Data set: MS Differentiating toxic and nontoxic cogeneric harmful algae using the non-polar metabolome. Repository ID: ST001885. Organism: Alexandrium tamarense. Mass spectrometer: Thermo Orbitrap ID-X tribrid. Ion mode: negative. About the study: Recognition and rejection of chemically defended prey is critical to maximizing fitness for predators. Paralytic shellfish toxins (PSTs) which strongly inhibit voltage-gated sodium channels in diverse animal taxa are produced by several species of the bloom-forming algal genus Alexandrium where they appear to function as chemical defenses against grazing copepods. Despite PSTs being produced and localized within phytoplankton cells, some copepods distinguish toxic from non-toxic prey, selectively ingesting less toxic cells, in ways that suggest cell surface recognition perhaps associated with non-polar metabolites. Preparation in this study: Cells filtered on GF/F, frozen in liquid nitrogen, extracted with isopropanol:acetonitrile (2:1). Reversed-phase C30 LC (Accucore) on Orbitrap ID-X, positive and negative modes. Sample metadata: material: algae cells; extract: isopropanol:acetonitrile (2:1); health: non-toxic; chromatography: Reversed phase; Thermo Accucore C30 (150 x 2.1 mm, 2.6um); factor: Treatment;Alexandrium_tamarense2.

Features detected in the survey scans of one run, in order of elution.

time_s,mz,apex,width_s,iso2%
178,805.466,2.6e5,4,-
178,1255.670,2.3e5,4,-
178,853.580,2.2e5,5,-
178,643.437,2.1e5,3,-
178,736.498,1.6e5,5,-
178,769.465,1.3e5,3,-
178,930.476,1.3e5,3,-
179,537.490,5.5e5,6,-
179,827.496,4.6e5,4,18
179,665.417,2.6e5,4,-
179,856.485,1.7e5,6,-
179,913.601,1.3e5,6,-
179,953.473,6.7e5,5,-
179,1609.993,3.2e5,3,57
179,814.548,2.9e5,4,-
179,591.463,1.5e5,6,-
179,696.505,1.4e5,7,-
180,535.474,7.4e5,4,-
180,695.510,6.5e5,7,-
180,618.458,5.6e5,4,-
180,172.830,2.3e5,3,-
180,608.534,1.5e5,3,-
180,568.502,1.4e5,11,-
180,894.551,1.2e5,10,-
180,883.627,1.2e5,6,-
180,1097.568,1.1e5,6,-
180,1631.981,5.5e5,3,-
180,1824.076,2.8e5,3,71
180,691.479,2.7e5,6,-
180,793.490,1.7e5,4,-
180,828.518,1.7e5,3,-
180,346.177,1.5e5,3,-
180,898.573,1.2e5,8,-
180,865.492,1.2e5,3,-
181,1732.013,5.4e5,3,64
181,940.513,3.7e5,4,-
181,170.833,3.3e5,3,-
181,589.447,2.2e5,4,-
181,168.836,2.1e5,3,-
181,651.484,1.9e5,4,-
181,1822.067,1.5e5,2,-
181,835.501,1.3e5,5,-
181,941.516,1.2e5,3,-
182,851.495,5.0e5,4,-
182,741.495,3.2e5,6,-
182,195.811,2.2e5,2,-
182,970.666,2.0e5,4,-
182,580.502,1.5e5,10,-
182,1777.009,1.1e5,3,-
182,383.353,2.4e5,4,-
182,1771.114,1.7e5,2,59
183,771.484,2.3e5,4,-
183,1051.255,1.6e5,4,-
183,539.506,1.3e5,11,-
183,967.665,7.1e5,6,-
183,929.549,1.5e5,6,-
183,821.995,1.4e5,4,-
184,846.573,4.8e5,4,16
184,683.474,2.8e5,4,-
184,859.546,2.4e5,4,-
184,897.570,2.2e5,8,-
184,619.530,1.4e5,6,-
184,1093.617,5.7e5,3,29
184,764.436,5.1e5,4,32
184,931.689,4.6e5,4,18
184,883.483,3.3e5,3,-
184,797.452,3.1e5,3,-
184,837.585,2.8e5,3,-
184,957.636,1.5e5,5,-
184,802.548,1.5e5,3,-
184,621.391,1.3e5,3,-
184,792.499,1.2e5,4,-
185,817.502,7.4e5,4,-
185,781.478,6.4e5,4,11
185,479.448,4.4e5,3,-
185,704.495,2.9e5,4,-
185,821.493,2.0e5,7,-
185,805.467,2.0e5,2,-
185,612.430,1.7e5,4,-
185,715.456,1.6e5,4,-
185,709.490,1.4e5,14,-
185,1072.520,1.3e5,4,-
185,619.309,1.3e5,2,-
185,692.443,1.2e5,7,-
185,619.436,2.4e5,4,-
185,792.473,2.3e5,4,-
185,159.975,2.1e5,2,-
185,672.497,2.1e5,5,-
185,1687.093,1.9e5,2,63
185,929.473,1.8e5,4,-
185,502.355,1.6e5,3,-
185,832.476,1.6e5,3,-
185,705.472,1.5e5,7,-
185,499.320,1.5e5,3,-
185,945.471,1.4e5,4,-
185,475.359,1.4e5,5,-
185,415.021,1.2e5,6,-
186,605.397,4.5e5,4,33
186,702.472,4.2e5,6,35
186,678.495,4.0e5,4,-
186,816.481,3.4e5,4,-
186,567.499,3.1e5,4,-
186,283.265,2.5e5,4,-
186,796.504,2.0e5,6,-
186,384.190,1.9e5,3,-
186,1612.007,1.3e5,3,-
186,672.461,1.2e5,7,-
186,669.404,7.5e5,4,-
186,896.517,3.9e5,3,-
186,1543.056,3.3e5,3,52
186,855.595,3.0e5,4,-
186,953.494,2.6e5,3,-
186,723.459,1.7e5,3,-
186,797.507,1.7e5,3,-
186,662.464,1.6e5,2,-
186,648.484,1.5e5,5,-
186,1592.021,1.4e5,8,-
187,788.486,6.7e5,4,-
187,663.448,4.2e5,6,-
187,1674.102,3.2e5,4,-
187,760.455,2.8e5,4,-
187,173.435,2.5e5,4,-
187,471.400,2.0e5,3,-
187,744.460,1.9e5,2,-
187,716.487,1.6e5,4,-
187,792.515,1.6e5,3,-
187,729.516,1.5e5,8,-
187,481.463,1.4e5,8,-
187,1706.013,1.4e5,3,-
187,791.511,1.4e5,9,-
187,848.501,1.3e5,3,-
187,641.463,1.3e5,7,-
187,969.524,1.1e5,5,-
188,840.568,2.0e5,7,-
188,1024.464,1.5e5,3,-
188,834.607,1.3e5,3,-
188,1253.773,2.1e5,4,-
188,988.537,1.4e5,3,-
188,1587.063,1.2e5,4,-
189,939.530,7.8e5,4,21
189,662.446,4.6e5,4,-
189,723.485,3.2e5,3,-
189,173.435,2.3e5,12,-
189,763.389,1.8e5,4,-
189,729.470,1.6e5,7,-
189,1662.026,1.3e5,2,-
189,574.414,5.7e5,3,-
189,1055.596,4.5e5,4,-
189,703.456,3.3e5,6,27
189,1031.596,2.8e5,3,-
189,168.836,2.7e5,3,-
189,920.648,2.4e5,5,-
189,1131.667,2.1e5,4,-
189,775.516,1.4e5,7,-
189,730.475,1.2e5,4,-
189,663.557,1.1e5,5,-
190,641.478,7.2e5,3,-
190,673.468,4.5e5,11,-
190,741.495,4.2e5,6,-
190,495.370,2.3e5,3,-
190,647.453,2.1e5,6,-
190,579.382,1.9e5,3,-
190,549.490,1.8e5,7,-
190,665.572,1.8e5,8,-
190,1584.983,1.6e5,3,-
190,1527.943,6.9e5,3,41
190,831.455,5.9e5,3,-
190,950.529,4.0e5,3,-
190,170.833,3.9e5,3,-
190,955.564,2.7e5,4,-
190,397.369,2.6e5,3,-
190,728.459,2.4e5,4,-
190,696.542,2.0e5,6,-
190,577.483,1.9e5,3,-
190,634.468,1.6e5,3,-
190,493.427,1.6e5,5,-
190,453.395,1.5e5,6,-
190,863.392,1.5e5,2,-
190,863.499,1.4e5,7,-
190,605.515,1.2e5,3,-
191,686.477,6.2e5,4,26
191,197.808,4.7e5,3,-
191,195.811,3.5e5,3,-
191,766.547,2.7e5,4,-
191,733.574,2.3e5,4,-
191,692.421,2.0e5,3,-
191,231.932,2.0e5,5,-
191,172.830,1.9e5,3,-
191,1253.825,1.8e5,3,-
191,485.433,1.6e5,5,-
191,481.427,1.6e5,4,-
191,607.567,1.4e5,7,-
191,1615.026,1.3e5,2,-
191,1535.981,5.6e5,3,58
191,665.463,5.3e5,5,12
191,839.564,4.1e5,7,-
191,650.500,3.2e5,6,-
191,439.380,2.9e5,4,-
191,887.532,2.6e5,4,-
191,711.505,2.5e5,5,-
